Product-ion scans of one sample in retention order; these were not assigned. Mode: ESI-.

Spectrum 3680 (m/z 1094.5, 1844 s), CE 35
1048.2 999

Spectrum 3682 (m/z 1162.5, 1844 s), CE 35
1114.1 45
1115.5 146
1116.2 999

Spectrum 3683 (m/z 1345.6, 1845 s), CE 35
1051.4 152
1052.5 69
1183.3 391
1184.4 151
1213.4 999
1214.5 566

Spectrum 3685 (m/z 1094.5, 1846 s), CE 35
1046.3 42
1048.2 999

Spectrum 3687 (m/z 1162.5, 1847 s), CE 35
1114.2 55
1116.1 999

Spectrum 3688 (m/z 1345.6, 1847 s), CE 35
1051.3 161
1052.4 65
1183.4 337
1184.5 157
1213.4 999
1214.4 489

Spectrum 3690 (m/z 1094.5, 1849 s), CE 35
1046.3 99
1048.2 999

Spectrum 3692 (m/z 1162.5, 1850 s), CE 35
1114.0 157
1115.6 400
1116.2 999

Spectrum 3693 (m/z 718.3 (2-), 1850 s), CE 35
578.1 68
649.3 55
671.6 112
672.5 319
673.3 56
695.3 999
696.2 98
1345.3 111
1346.5 86

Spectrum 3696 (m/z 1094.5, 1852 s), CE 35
1046.3 86
1048.2 999

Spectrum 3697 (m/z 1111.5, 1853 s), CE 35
751.3 69
752.3 42
913.3 99
931.4 79
949.3 592
950.3 247
1063.2 167
1064.3 999
1065.3 572
1075.4 43
1093.3 178
1094.4 87

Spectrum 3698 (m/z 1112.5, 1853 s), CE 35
751.3 67
913.3 121
914.3 53
931.3 79
949.3 684
950.4 259
951.4 107
1048.4 48
1064.3 873
1065.4 606
1066.3 999
1075.4 55
1093.4 143
1094.3 115

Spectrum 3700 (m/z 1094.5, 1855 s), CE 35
1048.2 999

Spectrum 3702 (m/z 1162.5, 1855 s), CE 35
1116.1 999

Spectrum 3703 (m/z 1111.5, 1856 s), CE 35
751.3 78
913.3 108
931.4 79
932.3 70
949.3 511
950.3 239
1063.5 178
1064.3 999
1065.3 569
1093.3 103
1094.4 85

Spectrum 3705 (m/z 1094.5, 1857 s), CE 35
1048.2 999

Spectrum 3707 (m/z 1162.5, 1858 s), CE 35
1116.1 999

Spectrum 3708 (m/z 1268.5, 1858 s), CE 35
886.4 131
916.4 61
1005.9 58
1048.2 999
1049.3 184
1105.9 270
1106.8 60

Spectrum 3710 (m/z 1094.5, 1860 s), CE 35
1048.3 999

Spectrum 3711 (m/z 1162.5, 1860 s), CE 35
1116.1 999

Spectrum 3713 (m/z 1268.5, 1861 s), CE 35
886.3 95
916.4 71
1048.3 999
1049.2 127
1105.8 240
1106.9 55

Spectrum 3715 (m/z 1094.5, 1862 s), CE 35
1048.3 999

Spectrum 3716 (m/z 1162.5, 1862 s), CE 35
1116.1 999

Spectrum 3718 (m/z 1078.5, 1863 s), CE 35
1032.3 999

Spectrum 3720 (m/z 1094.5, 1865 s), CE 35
1048.3 999

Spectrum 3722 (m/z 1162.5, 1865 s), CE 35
1116.1 999

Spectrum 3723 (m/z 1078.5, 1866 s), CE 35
1032.3 999

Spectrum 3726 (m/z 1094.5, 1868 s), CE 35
1046.2 41
1048.2 999

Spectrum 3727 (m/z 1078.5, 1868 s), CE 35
1032.3 999

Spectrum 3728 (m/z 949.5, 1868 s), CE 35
607.4 55
723.0 140
723.9 58
741.1 999
742.1 340
743.1 95
751.3 209
752.4 83
755.1 72
769.3 96
787.3 896
788.3 328
931.4 161
932.4 71

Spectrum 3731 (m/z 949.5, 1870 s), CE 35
607.2 48
723.1 140
724.0 43
741.1 999
742.1 297
743.2 92
751.3 156
752.4 60
755.2 57
769.3 65
787.3 764
788.3 258
931.4 139
932.4 49

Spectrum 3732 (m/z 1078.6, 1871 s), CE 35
1032.2 999

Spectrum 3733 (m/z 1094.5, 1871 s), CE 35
1046.2 138
1047.2 82
1048.2 999

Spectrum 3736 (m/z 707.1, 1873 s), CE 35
462.8 105
464.9 70
569.5 47
593.1 999
594.2 277
659.0 257
660.1 110
660.9 555
661.8 48
673.5 47
689.1 56

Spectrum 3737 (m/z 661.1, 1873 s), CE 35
593.0 999
594.0 75
599.3 380
600.3 135
601.3 45

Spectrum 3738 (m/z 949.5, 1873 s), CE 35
723.1 143
724.1 45
741.1 999
742.1 326
743.2 90
751.3 133
752.3 48
755.2 74
787.3 413
788.3 135
931.3 60

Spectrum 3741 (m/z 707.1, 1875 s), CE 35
593.0 999
594.0 286
595.2 62
659.0 196
660.0 119
660.9 342

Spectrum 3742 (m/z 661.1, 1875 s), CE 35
593.1 999
594.1 90
599.3 184
600.3 67

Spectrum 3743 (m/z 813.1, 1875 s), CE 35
593.0 999

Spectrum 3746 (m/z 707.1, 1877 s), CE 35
593.1 999
594.2 290
595.2 47
659.0 187
659.9 124
661.0 275

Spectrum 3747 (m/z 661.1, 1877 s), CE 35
593.1 999
594.2 86
599.4 99

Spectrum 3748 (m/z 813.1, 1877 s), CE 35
593.1 999

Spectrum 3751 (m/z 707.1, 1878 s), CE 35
593.1 999
594.0 212
658.9 183
659.9 119
661.0 169

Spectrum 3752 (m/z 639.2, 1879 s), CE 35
351.1 999
352.0 269
417.0 276
549.0 233
565.1 256
571.1 148
593.2 513
615.1 457
616.1 140
617.1 439
618.1 333
619.0 175
620.1 142
621.2 137

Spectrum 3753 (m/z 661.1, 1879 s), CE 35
593.1 999
594.0 97
599.3 71

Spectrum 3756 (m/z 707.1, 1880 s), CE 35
593.0 999
594.0 237
659.0 210
660.0 79
661.0 214

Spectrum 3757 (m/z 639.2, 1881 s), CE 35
331.1 206
351.1 999
352.0 198
417.0 456
475.3 145
549.1 503
565.0 305
593.0 332
594.1 173
617.0 790
617.9 517
619.2 429
620.1 208
637.1 343

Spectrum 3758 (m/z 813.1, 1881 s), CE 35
593.1 999

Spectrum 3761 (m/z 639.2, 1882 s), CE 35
329.8 221
330.9 166
333.1 147
351.1 999
352.0 268
417.0 174
549.1 133
593.2 484
615.2 258
617.2 712
618.0 118
619.1 160
620.2 158
637.1 219

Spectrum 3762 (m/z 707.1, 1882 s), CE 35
593.1 999
594.1 217
659.0 199
660.0 100
661.0 201

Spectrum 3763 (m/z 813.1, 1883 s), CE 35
593.1 999

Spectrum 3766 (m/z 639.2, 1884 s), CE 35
331.1 169
333.1 122
350.9 999
351.8 376
417.0 188
592.5 167
593.2 637
594.1 139
614.8 283
615.6 127
617.1 525
618.1 260
619.1 161
637.1 182

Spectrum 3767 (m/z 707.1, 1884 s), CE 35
593.1 999
594.1 241
658.9 186
659.9 105
660.9 234

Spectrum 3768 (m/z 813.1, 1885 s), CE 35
593.1 999

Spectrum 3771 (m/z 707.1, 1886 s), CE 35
593.1 999
594.0 247
595.1 43
658.9 193
660.0 112
661.0 306

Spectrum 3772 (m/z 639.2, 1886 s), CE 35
330.0 408
331.0 218
350.9 999
352.1 233
417.2 207
418.1 214
549.1 293
565.5 288
591.8 225
593.1 302
595.2 189
614.9 205
617.1 391
618.2 436

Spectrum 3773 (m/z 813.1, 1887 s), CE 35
593.1 999
766.7 42

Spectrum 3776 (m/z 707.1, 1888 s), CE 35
593.1 999
594.1 239
595.2 71
659.0 161
660.1 117
661.0 392

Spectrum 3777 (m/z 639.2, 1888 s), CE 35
330.0 414
351.0 999
449.2 239
477.2 192
554.5 398
565.1 190
592.0 406
593.3 667
614.2 198
615.3 561
616.9 317
618.2 241
620.1 322
621.1 375

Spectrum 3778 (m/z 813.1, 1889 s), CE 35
593.0 999

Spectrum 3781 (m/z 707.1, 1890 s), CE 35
462.9 43
593.0 999
594.1 190
659.0 166
660.0 148
660.9 409
661.9 48

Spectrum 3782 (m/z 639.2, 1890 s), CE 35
330.1 557
351.0 999
352.0 268
417.4 309
484.9 255
491.2 270
569.5 430
591.8 371
593.0 619
593.8 306
594.8 294
616.9 780
620.0 267
621.1 326

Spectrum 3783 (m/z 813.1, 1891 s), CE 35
593.2 999

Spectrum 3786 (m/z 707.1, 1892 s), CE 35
461.0 51
464.9 67
570.1 54
593.1 999
593.9 369
594.8 53
636.8 65
658.8 244
659.8 55
660.9 349
662.0 80

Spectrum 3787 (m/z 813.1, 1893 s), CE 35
593.0 999

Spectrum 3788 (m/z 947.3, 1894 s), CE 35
723.1 140
724.2 47
741.1 999
742.1 303
755.1 62

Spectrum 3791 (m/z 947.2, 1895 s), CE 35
723.1 147
724.2 50
741.1 999
742.1 312
755.1 72

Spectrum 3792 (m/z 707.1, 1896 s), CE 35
460.9 204
463.0 184
465.0 111
593.2 999
594.1 118
601.3 88
623.0 163
645.2 88
646.6 136
659.0 142
660.0 182
660.9 496
662.0 203
689.8 95

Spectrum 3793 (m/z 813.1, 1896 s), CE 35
593.0 999
765.6 64
766.7 71
793.2 91
794.2 42

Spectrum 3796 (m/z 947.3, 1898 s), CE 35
723.1 141
741.1 999
742.1 309
755.1 52

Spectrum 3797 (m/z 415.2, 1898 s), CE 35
179.0 268
207.0 999
224.9 53
274.9 142
304.0 984
347.2 54
348.0 473
368.9 263
370.1 78

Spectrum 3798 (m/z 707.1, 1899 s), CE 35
463.2 333
465.0 303
487.2 183
524.9 137
593.1 987
622.9 529
639.5 325
647.2 183
659.0 203
659.9 504
660.9 999
661.9 411
682.8 278
684.7 174

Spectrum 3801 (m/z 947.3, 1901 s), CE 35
723.1 132
724.1 50
741.0 999
742.1 286
755.1 71

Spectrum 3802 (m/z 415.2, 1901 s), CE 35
143.0 81
179.0 410
207.0 999
224.8 180
274.8 150
278.8 44
304.0 936
348.0 692
368.9 339
370.0 89

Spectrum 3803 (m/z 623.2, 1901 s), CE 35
271.1 50
300.0 164
315.0 999
315.9 157

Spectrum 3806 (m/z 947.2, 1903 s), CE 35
723.0 173
724.0 59
741.1 999
742.1 303
755.1 62

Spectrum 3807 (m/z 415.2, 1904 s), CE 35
143.1 56
161.1 55
179.0 567
207.0 990
225.0 301
275.0 153
304.0 999
347.8 650
368.9 471
370.1 91

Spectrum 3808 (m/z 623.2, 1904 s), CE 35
270.9 48
300.0 176
314.4 42
315.0 999
316.1 165

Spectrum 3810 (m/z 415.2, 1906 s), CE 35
143.0 89
161.0 74
178.9 819
207.1 999
224.9 374
274.8 162
304.1 976
347.9 683
367.9 40
369.0 420
370.0 78

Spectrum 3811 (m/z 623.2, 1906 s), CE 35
271.0 54
300.0 186
315.0 999
316.1 147

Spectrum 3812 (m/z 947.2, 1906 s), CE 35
723.1 174
724.1 44
741.1 999
742.0 306
755.1 63

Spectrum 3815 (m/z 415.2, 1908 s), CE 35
143.0 108
160.8 104
179.0 999
180.1 47
207.0 948
224.9 438
274.9 52
304.0 704
348.0 700
368.9 606
369.9 101

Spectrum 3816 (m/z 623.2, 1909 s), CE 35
271.0 50
300.0 189
315.0 999
315.9 138

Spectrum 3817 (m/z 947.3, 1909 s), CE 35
723.1 151
724.1 60
741.1 999
742.2 323
755.0 59

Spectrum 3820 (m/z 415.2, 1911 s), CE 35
143.0 74
160.9 84
178.9 999
207.1 655
224.9 334
274.8 54
304.1 768
347.2 53
348.0 399
368.8 477
370.0 82

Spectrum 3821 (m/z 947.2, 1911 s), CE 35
723.1 134
724.0 45
741.1 999
742.2 272
755.0 54

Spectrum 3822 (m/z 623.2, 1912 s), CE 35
271.0 47
300.0 241
315.0 999
316.0 124

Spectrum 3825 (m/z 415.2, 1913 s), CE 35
143.0 80
161.0 80
179.0 999
206.9 969
224.9 443
274.9 186
278.7 47
304.0 930
347.3 96
348.0 523
368.8 461
369.9 66

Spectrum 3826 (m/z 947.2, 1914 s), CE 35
723.1 135
724.2 57
741.1 999
742.0 325
755.1 60

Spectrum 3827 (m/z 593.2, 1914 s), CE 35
207.0 58
220.9 133
284.3 56
285.0 999
286.0 145
304.1 76
450.9 81
524.7 83
533.9 51

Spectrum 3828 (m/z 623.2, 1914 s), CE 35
272.1 47
300.1 262
301.1 45
314.9 999
315.9 161
577.0 124

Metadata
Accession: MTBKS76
